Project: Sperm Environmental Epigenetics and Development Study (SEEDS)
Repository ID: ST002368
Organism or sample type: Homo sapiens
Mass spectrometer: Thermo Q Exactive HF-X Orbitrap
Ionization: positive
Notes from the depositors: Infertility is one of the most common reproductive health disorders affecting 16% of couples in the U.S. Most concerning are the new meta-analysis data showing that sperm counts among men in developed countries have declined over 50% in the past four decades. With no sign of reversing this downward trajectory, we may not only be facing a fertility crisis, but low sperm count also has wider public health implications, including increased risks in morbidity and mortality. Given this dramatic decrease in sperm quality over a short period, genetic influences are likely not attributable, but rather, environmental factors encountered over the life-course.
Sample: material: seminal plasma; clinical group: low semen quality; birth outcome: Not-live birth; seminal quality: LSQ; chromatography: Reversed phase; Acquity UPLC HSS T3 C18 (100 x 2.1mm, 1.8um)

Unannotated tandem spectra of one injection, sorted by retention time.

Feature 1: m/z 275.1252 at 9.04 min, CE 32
[275.1244,100]; [260.9037,34]; [261.0070,22]; [190.8960,17]; [84.9594,16]; [220.8816,15]; [257.1526,14]; [242.9336,13]; [145.1017,12]; [239.1398,11]; [95.0861,10]; [239.0843,10]

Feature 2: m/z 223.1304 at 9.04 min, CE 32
[191.1043,100]; [207.0321,41]; [209.0106,23]; [181.1005,6]; [191.0024,5]; [195.1184,4]; [205.1206,3]; [208.9645,3]; [207.0737,3]; [73.0468,2]; [191.0734,2]; [167.0843,2]; [84.0807,2]; [102.1113,1]

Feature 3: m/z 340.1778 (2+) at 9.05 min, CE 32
[340.1789,100]; [657.3583,18]; [112.1122,4]; [658.3814,3]; [70.9518,3]; [166.0744,3]; [64.6012,3]

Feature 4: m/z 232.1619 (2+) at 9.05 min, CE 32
[223.1567,100]; [223.6581,26]; [166.1042,15]; [232.1591,14]; [84.0808,13]; [214.1519,9]; [183.9124,9]; [428.2783,8]; [143.0695,6]; [201.0453,4]; [85.0285,4]; [219.0297,4]; [217.9551,3]; [181.1275,3]; [201.9236,3]; [173.0488,3]; [166.6063,3]; [157.1001,3]; [199.9436,3]; [71.0852,3]; [214.6528,3]; [201.1633,2]; [144.1100,2]; [299.1999,2]; [99.0801,2]; [223.1039,2]; [410.2712,2]; [155.0384,2]; [86.0965,2]; [135.1037,2]; [67.0546,2]; [429.2764,2]; [213.9591,2]; [203.9398,1]; [171.0063,1]; [317.2142,1]

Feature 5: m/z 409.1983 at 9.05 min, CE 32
[391.1793,100]; [347.1530,76]; [373.1690,35]; [329.1425,32]; [355.1582,29]; [365.1654,11]; [311.1285,9]; [337.1455,8]; [229.0906,6]; [165.0224,4]; [221.0855,3]; [285.1158,3]; [185.0480,3]; [167.0390,3]; [209.0480,3]; [247.1016,2]; [261.0837,2]; [183.0345,2]; [56.9650,2]; [153.0233,2]; [263.0979,2]; [347.2985,2]; [239.0968,1]; [249.0829,1]; [345.1448,1]; [251.0973,1]; [371.1515,1]

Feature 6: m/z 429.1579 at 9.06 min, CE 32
[411.1552,100]; [379.1397,90]; [397.1494,78]; [339.1263,76]; [361.1271,63]; [341.0997,38]; [393.1396,34]

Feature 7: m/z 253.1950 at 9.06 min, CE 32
[253.1979,100]; [84.9596,75]; [225.0814,49]; [238.9447,30]; [98.9846,25]; [220.9746,19]; [208.9776,19]; [197.1345,17]; [183.1190,17]; [175.0010,14]; [155.0372,13]; [225.0087,13]; [119.0870,12]; [95.0856,10]

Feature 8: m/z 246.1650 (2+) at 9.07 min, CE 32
[183.9124,100]; [217.9542,47]; [213.9589,36]; [199.9434,33]; [201.9233,27]; [231.9695,21]; [203.9385,16]; [185.9271,15]; [237.1584,12]; [168.9246,8]; [167.9172,5]; [186.9347,5]; [219.9338,5]; [55.9347,4]; [165.9019,3]; [84.9594,3]; [180.1083,3]; [237.6613,3]; [181.9357,2]; [184.9135,2]; [360.8664,2]; [219.8792,2]; [200.9493,2]; [302.7758,2]; [81.0701,2]; [61.8772,2]

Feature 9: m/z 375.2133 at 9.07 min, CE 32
[375.2099,100]; [130.0511,17]; [84.0811,11]

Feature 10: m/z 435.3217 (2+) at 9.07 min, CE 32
[435.3241,100]; [112.1122,37]; [426.3175,26]; [426.8148,21]; [84.0807,21]; [129.1387,9]; [417.8091,8]; [427.3167,8]; [371.2655,6]; [741.5071,6]; [98.0966,5]; [380.2668,5]; [418.3093,5]; [417.3167,4]; [81.0702,3]; [75.0917,3]; [99.0798,3]; [362.2637,3]; [408.7982,2]; [315.1937,2]; [371.7675,2]; [159.0829,2]; [133.0645,2]; [135.3271,2]; [191.7532,2]; [426.4406,1]

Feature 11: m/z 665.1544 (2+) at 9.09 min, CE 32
[110.0713,100]; [136.0759,90]; [381.1719,58]; [120.0816,57]; [437.7171,41]; [133.0620,35]; [296.1251,34]; [487.2406,32]; [129.1389,27]; [129.1024,22]; [112.1122,20]; [423.7211,20]; [195.0889,20]; [685.8187,19]; [591.4061,19]; [761.3367,18]; [196.0929,18]; [381.6792,18]; [201.1238,17]; [102.0551,17]; [210.0934,16]; [267.1187,16]; [543.7854,15]; [267.6232,14]; [557.2177,13]; [309.5083,12]; [366.4846,12]; [114.4901,12]

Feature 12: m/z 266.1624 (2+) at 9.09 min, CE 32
[182.0488,100]; [237.9095,75]; [219.8990,36]; [251.9221,32]; [252.0908,30]; [248.0973,26]; [240.9666,26]; [238.9873,21]; [84.9604,16]; [252.0097,15]; [221.9964,15]; [233.9148,14]; [133.0249,12]; [60.1309,11]

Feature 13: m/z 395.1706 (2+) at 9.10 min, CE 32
[136.0759,100]; [395.1689,91]; [337.6570,18]; [626.2722,14]; [313.6395,10]; [329.1461,9]; [119.0494,9]; [91.0542,7]; [107.0494,7]; [273.1349,6]; [338.1583,6]; [386.6635,5]; [137.0803,5]; [328.6520,5]; [72.0808,4]; [182.0813,4]; [88.0396,4]; [511.2399,4]; [165.0546,4]; [386.1627,4]; [627.2676,3]; [84.0440,3]; [527.2016,3]; [247.1187,3]; [102.0543,3]; [300.1597,3]; [342.6477,3]; [412.1779,2]; [494.2216,2]; [290.6367,2]; [136.0960,2]; [493.2300,2]; [314.1418,2]; [329.6439,2]; [283.0257,2]; [608.2480,2]

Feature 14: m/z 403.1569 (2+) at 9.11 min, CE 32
[136.0760,100]; [403.1541,70]; [182.0814,58]; [88.0394,53]; [165.0546,48]; [120.0572,35]; [380.1573,27]; [271.0024,21]; [336.6357,20]; [394.1529,18]; [313.6368,17]; [217.0819,16]; [86.0964,15]; [371.1496,14]; [298.6218,14]; [84.0447,14]; [119.0495,13]; [72.0809,12]; [314.1296,11]; [123.0442,10]; [232.1073,10]; [107.0496,10]; [322.6422,10]; [380.6572,9]; [561.2299,9]; [385.1418,9]; [70.0290,9]; [350.6369,9]; [596.2339,9]; [394.6522,8]; [385.6460,8]; [102.0549,8]; [137.0790,7]; [371.6497,7]; [337.1356,7]; [147.0438,7]

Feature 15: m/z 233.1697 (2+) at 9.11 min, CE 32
[224.1646,100]; [210.1671,36]; [215.1593,25]; [224.6663,23]; [201.0465,13]; [167.1123,12]; [84.0809,10]; [173.0487,10]; [210.6690,8]; [215.6611,7]; [153.1146,6]; [201.1615,6]; [219.0221,6]; [402.3008,5]; [155.0379,4]; [55.0547,4]; [205.0122,3]; [95.0856,3]; [99.0807,3]; [202.1676,3]; [84.9595,3]; [180.1194,2]; [188.1732,2]; [187.1273,2]; [174.1216,2]; [201.6647,2]; [167.6145,2]; [119.0844,2]; [118.0761,2]; [233.1662,2]; [71.0857,2]; [159.1169,2]; [147.1153,2]; [403.3018,1]; [115.1122,1]; [189.0163,1]

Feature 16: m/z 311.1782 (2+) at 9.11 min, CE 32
[249.0989,100]; [110.0714,98]; [156.0768,96]; [267.1103,94]; [293.1684,91]; [84.0445,78]; [291.2352,68]; [221.1041,62]; [102.0550,45]; [296.9152,41]; [85.0280,39]; [446.3012,33]; [159.1165,32]; [301.2163,30]; [293.6688,28]; [319.2249,28]; [261.0419,25]; [302.1697,22]; [123.0422,20]; [264.8770,19]; [218.8693,19]; [208.8819,19]; [279.1700,19]; [99.0798,19]; [176.9851,18]; [237.1092,17]; [285.1197,16]; [474.3006,16]; [130.0496,14]; [236.8793,14]; [206.8656,14]; [250.1017,13]; [243.0309,13]; [273.2211,13]; [86.0313,13]; [270.1613,12]

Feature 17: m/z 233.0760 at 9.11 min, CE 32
[224.1646,100]; [210.1671,33]; [233.0760,28]; [215.1594,26]; [167.1124,14]; [84.0809,13]; [201.0455,12]; [173.0489,9]; [153.1148,8]; [201.1616,7]; [219.0226,5]; [55.0546,3]; [155.0381,3]; [205.0117,3]; [71.0857,3]; [99.0802,3]; [119.0849,3]; [84.9599,3]; [95.0856,3]; [202.1694,3]; [118.0755,2]; [187.1288,2]; [159.1171,2]; [188.1736,2]; [174.1239,2]; [191.0606,2]; [81.0700,2]; [86.0969,2]; [96.0811,2]; [189.0174,2]; [180.1210,2]; [144.1100,1]; [131.1210,1]; [83.0858,1]; [69.0703,1]; [56.0500,1]

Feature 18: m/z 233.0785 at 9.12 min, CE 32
[224.1646,100]; [210.1670,36]; [215.1592,27]; [233.0755,21]; [84.0807,14]; [167.1125,14]; [201.0468,11]; [153.1149,9]; [173.0490,8]; [201.1621,6]; [155.0388,5]; [219.0239,5]; [202.1696,3]; [84.9601,3]; [55.0548,3]; [205.0125,3]; [99.0809,3]; [95.0855,2]; [118.0760,2]; [187.1294,2]; [159.1175,2]; [71.0859,2]; [174.1239,2]; [188.1730,2]; [131.1199,2]; [86.0962,2]; [187.0031,2]; [81.0698,1]; [67.0544,1]; [147.1134,1]; [144.1115,1]; [119.0852,1]; [130.0855,1]; [189.0190,1]; [180.1223,1]; [131.0855,1]

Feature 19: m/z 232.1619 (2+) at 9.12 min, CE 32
[183.9125,100]; [143.0695,58]; [201.0476,50]; [219.0217,48]; [217.9548,43]; [85.0287,35]; [173.0490,33]; [224.1647,32]; [83.0858,29]; [173.1130,26]; [199.9433,26]; [213.9593,26]; [84.0810,25]; [174.1285,24]; [201.9238,23]; [223.1592,23]; [205.0120,22]; [84.9607,19]; [173.0809,16]; [55.0547,14]; [461.0446,12]; [100.1118,11]; [312.6075,11]; [363.2356,11]; [72.9365,11]; [52.0998,10]; [214.1500,10]

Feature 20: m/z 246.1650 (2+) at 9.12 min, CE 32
[237.1601,100]; [183.9125,85]; [217.9540,42]; [199.9435,30]; [213.9595,28]; [246.1677,28]; [237.6619,24]; [201.9227,21]; [231.9700,20]; [180.1065,13]; [185.9280,13]; [203.9392,12]; [114.1020,11]; [228.1562,9]; [70.0654,9]; [195.1302,6]; [168.9252,6]; [165.9024,5]; [175.1189,5]; [112.0870,5]; [71.0855,5]; [187.1158,4]; [228.6549,4]; [167.9176,4]; [132.0789,4]; [219.9332,4]; [186.9345,3]; [171.1023,3]; [99.0802,3]; [84.9599,3]; [81.0700,3]; [87.0793,3]; [138.0791,3]; [55.9350,3]; [158.1144,3]; [133.0871,3]

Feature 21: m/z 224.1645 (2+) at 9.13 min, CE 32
[226.0437,100]; [224.1672,52]; [215.1590,33]; [227.0402,16]; [167.1124,15]; [210.1667,12]; [228.0221,9]; [84.0811,8]; [215.6608,8]; [149.9611,7]; [208.0327,7]; [201.1620,5]; [105.9351,4]; [187.1274,4]; [210.6680,4]; [144.1089,4]; [195.9119,4]; [177.9671,3]; [127.9561,3]; [192.1071,3]; [163.9771,3]; [145.9675,3]; [180.1193,3]; [153.1168,3]; [210.0149,2]; [95.0857,2]; [210.9473,2]; [183.0133,2]; [229.0213,2]; [174.1211,2]; [402.2993,2]; [84.9593,2]; [165.9550,2]; [335.2300,2]; [196.9170,2]; [213.9197,2]

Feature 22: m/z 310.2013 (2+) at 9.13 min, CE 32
[310.2031,100]; [85.0286,82]; [156.0781,14]; [121.1016,12]; [149.0967,12]; [110.0715,11]; [251.1291,10]; [296.9219,9]; [264.8749,8]; [93.0706,6]; [208.8841,6]; [263.9002,5]; [317.2119,5]; [299.2047,5]; [236.8803,4]; [190.8694,4]; [60.3201,3]; [261.0412,3]; [196.1040,3]; [314.2353,3]; [144.1030,3]; [254.5884,3]; [61.0190,3]; [60.0809,3]; [58.1191,3]

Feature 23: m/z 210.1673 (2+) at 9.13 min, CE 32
[153.1153,100]; [402.2964,69]; [84.0809,67]; [105.9350,57]; [149.9611,53]; [132.9795,47]; [177.9903,46]; [163.9772,44]; [90.9473,41]; [132.9592,41]; [89.9398,39]; [192.1032,39]; [183.9131,35]; [196.9204,33]; [181.9953,31]; [145.9667,28]; [200.5470,26]; [201.1638,25]

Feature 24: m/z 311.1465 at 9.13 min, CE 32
[85.0283,100]; [296.9143,86]; [156.0774,84]; [208.8839,81]; [110.0714,80]; [264.8725,76]; [237.1091,75]; [284.8742,67]; [123.0419,67]; [84.0443,47]; [218.8694,45]; [176.9857,44]; [249.0995,43]; [190.8756,43]; [146.9740,41]; [146.8341,33]

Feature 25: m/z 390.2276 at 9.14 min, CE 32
[390.2252,100]; [178.0863,15]; [70.0653,8]; [99.0528,6]

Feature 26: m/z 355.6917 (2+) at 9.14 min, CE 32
[261.0218,100]; [136.0763,39]; [299.2028,27]; [195.0890,25]; [110.0715,23]; [262.0258,18]; [153.0006,15]; [86.0969,14]; [167.0935,13]; [182.0834,13]; [511.2888,11]; [197.0590,11]; [376.1622,9]; [65.1836,9]; [178.0626,9]; [112.1107,9]; [122.0719,9]; [148.8619,8]; [50.7283,7]

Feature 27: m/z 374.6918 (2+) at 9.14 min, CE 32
[330.0033,100]; [343.9841,65]; [331.0138,61]; [110.0717,49]; [343.0115,43]; [135.1152,31]; [116.0710,27]; [112.1076,27]; [70.7464,25]; [62.8942,24]

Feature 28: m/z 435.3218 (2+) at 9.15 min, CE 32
[112.1120,100]; [426.3150,74]; [426.8131,53]; [84.0807,51]; [417.8103,30]; [417.3155,30]; [129.1389,27]; [427.3124,17]; [389.2703,15]; [408.8060,13]; [98.0963,12]; [371.2634,11]; [408.3045,10]; [99.0809,9]; [418.3054,9]; [81.0691,8]; [72.0813,8]; [741.4794,8]; [75.0915,7]; [380.7836,6]; [105.0703,6]; [71.0860,6]; [354.9659,6]; [164.5686,6]; [67.0551,5]

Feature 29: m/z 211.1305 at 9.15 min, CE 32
[211.1310,100]; [132.9792,1]; [196.9193,1]; [70.0650,1]; [149.0597,1]; [86.0960,1]; [178.9848,1]; [193.1217,1]; [134.9944,1]; [84.9597,1]

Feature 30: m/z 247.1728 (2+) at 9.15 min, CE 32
[238.1676,100]; [224.1699,33]; [247.1729,28]; [238.6688,27]; [229.1620,24]; [167.1179,15]; [215.1646,14]; [114.1028,10]; [181.1150,8]; [224.6723,8]; [70.0652,7]; [215.6617,6]; [112.0871,6]; [229.6623,6]; [216.1740,6]; [132.0784,5]; [71.0857,5]; [208.1512,5]; [175.1178,4]; [55.0545,4]; [145.1240,4]; [159.1210,4]; [99.0805,3]; [388.2847,3]; [133.0870,3]; [184.9126,3]; [167.6190,3]; [262.2161,3]; [110.0837,3]; [83.0858,2]; [458.3008,2]; [232.9242,2]; [187.1467,2]; [95.0850,2]; [174.1268,2]; [131.0858,2]

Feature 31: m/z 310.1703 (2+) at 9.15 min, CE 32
[156.0770,100]; [110.0714,47]; [85.0284,37]; [299.2001,32]; [317.2107,25]; [178.0968,14]; [84.0449,13]; [264.8743,10]; [281.1899,9]; [95.0599,8]; [185.0957,8]; [121.1012,7]; [130.0501,7]; [203.1421,6]; [267.1084,6]; [222.0873,5]; [251.1247,5]; [472.2785,5]; [269.6498,5]; [300.2020,5]; [190.8734,4]; [207.8790,4]; [296.9158,4]; [301.1670,4]; [318.2176,4]; [149.0954,4]; [209.8850,4]; [263.8989,4]; [72.9372,4]; [157.0794,4]; [218.8692,4]; [176.0816,3]; [225.8845,3]; [99.0794,3]; [105.0698,3]; [233.1564,3]

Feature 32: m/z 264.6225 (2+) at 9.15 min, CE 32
[264.6225,100]; [110.0716,15]; [241.6191,13]; [242.1150,9]; [273.6277,8]; [202.9840,8]; [251.0086,7]; [220.9962,7]; [156.0779,7]; [251.0878,6]; [94.0322,6]; [373.1688,5]; [233.0005,4]; [255.6171,4]; [227.4524,4]; [77.0050,4]; [232.6164,3]; [250.6231,3]; [84.9597,3]; [101.0204,2]; [419.3026,2]; [124.1429,2]; [171.0322,2]; [201.8898,2]; [58.8630,2]

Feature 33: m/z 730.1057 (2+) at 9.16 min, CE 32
[129.1025,100]; [110.0714,18]; [120.0809,16]; [186.1228,15]; [136.0755,12]; [726.1175,12]; [101.0711,11]; [130.0501,10]; [725.8730,10]; [234.1083,10]; [147.0773,10]; [726.3719,10]; [960.4674,8]; [130.1061,8]; [719.8651,8]; [394.1801,8]; [240.1361,7]; [903.9407,6]; [185.1665,6]; [804.4255,6]; [719.3677,6]; [216.0973,6]; [726.6185,6]; [207.1131,6]; [758.3811,6]; [787.3504,6]; [892.7831,6]; [719.6172,6]; [804.0914,6]; [647.3308,6]; [217.0818,6]; [901.4676,5]; [720.1082,5]; [173.1290,5]; [999.4907,5]; [721.3678,5]

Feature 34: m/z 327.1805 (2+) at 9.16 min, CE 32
[98.9843,100]; [318.2601,76]; [318.7615,49]; [524.4034,42]; [84.0806,42]; [58.0657,41]; [112.1125,34]; [301.5894,33]; [289.7277,32]; [123.0443,30]; [313.2062,29]; [147.0429,29]; [165.0570,26]; [280.7275,23]; [156.0782,21]; [84.9597,20]; [552.7763,20]; [111.2511,18]

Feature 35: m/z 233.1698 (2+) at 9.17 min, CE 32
[201.0463,100]; [173.0487,76]; [219.0222,48]; [205.0107,22]; [155.0381,21]; [224.1640,17]; [189.0171,15]; [84.9595,15]; [191.0608,13]; [99.0801,11]; [215.1584,11]; [183.0320,9]; [187.0001,7]; [220.9931,6]; [224.6664,6]; [100.9903,5]; [84.0808,4]; [210.1655,4]; [147.1154,4]; [112.8398,4]; [171.0059,4]; [72.9372,3]; [202.9848,3]; [83.0848,3]; [55.0544,3]; [173.6204,3]; [145.0137,3]; [156.9911,3]; [83.4980,3]; [93.7795,3]; [66.7640,3]; [67.0543,2]; [78.5792,2]

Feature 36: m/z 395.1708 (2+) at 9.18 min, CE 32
[377.2301,100]; [413.1830,24]; [61.9024,8]

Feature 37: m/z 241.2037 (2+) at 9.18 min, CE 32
[241.2038,100]; [58.0654,98]; [342.2639,90]; [123.1169,48]; [81.0699,19]; [343.2675,14]; [140.1435,14]; [84.0807,9]; [183.9124,8]; [95.0857,4]; [124.1209,3]; [464.3759,3]; [228.9997,3]; [227.9372,3]; [67.0543,2]; [201.9229,2]; [57.0703,2]; [227.0223,2]; [59.0687,2]; [105.0338,2]; [243.0211,1]; [229.9183,1]; [60.2972,1]; [203.1303,1]; [162.6313,1]

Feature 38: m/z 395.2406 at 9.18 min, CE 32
[395.2443,100]; [377.2312,17]; [224.3344,2]; [116.7596,2]; [385.2221,2]; [58.5275,1]

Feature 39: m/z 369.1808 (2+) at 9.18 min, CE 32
[369.1812,100]; [715.3743,9]; [657.3690,4]; [716.3775,2]; [658.3720,1]; [92.2881,1]; [147.1173,1]; [161.1315,1]; [340.1802,1]; [135.1168,1]; [109.1021,1]

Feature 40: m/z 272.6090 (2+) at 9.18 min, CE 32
[258.9011,100]; [263.6037,68]; [240.6006,56]; [202.9128,48]; [272.6089,44]; [220.8840,35]; [218.8678,30]; [230.9080,25]; [257.9057,22]; [264.1060,20]; [256.6343,19]; [240.8929,16]; [202.8735,15]; [216.8904,14]; [249.6050,12]; [110.0721,12]; [241.1038,11]; [254.6007,10]; [203.8845,10]; [67.9353,10]; [188.8959,8]; [184.9021,7]; [245.0697,7]; [255.0968,7]; [84.9601,7]; [259.8682,7]; [263.1050,7]; [201.9178,7]; [259.0415,6]; [168.6583,6]; [219.8734,6]; [85.2274,5]; [63.0490,5]
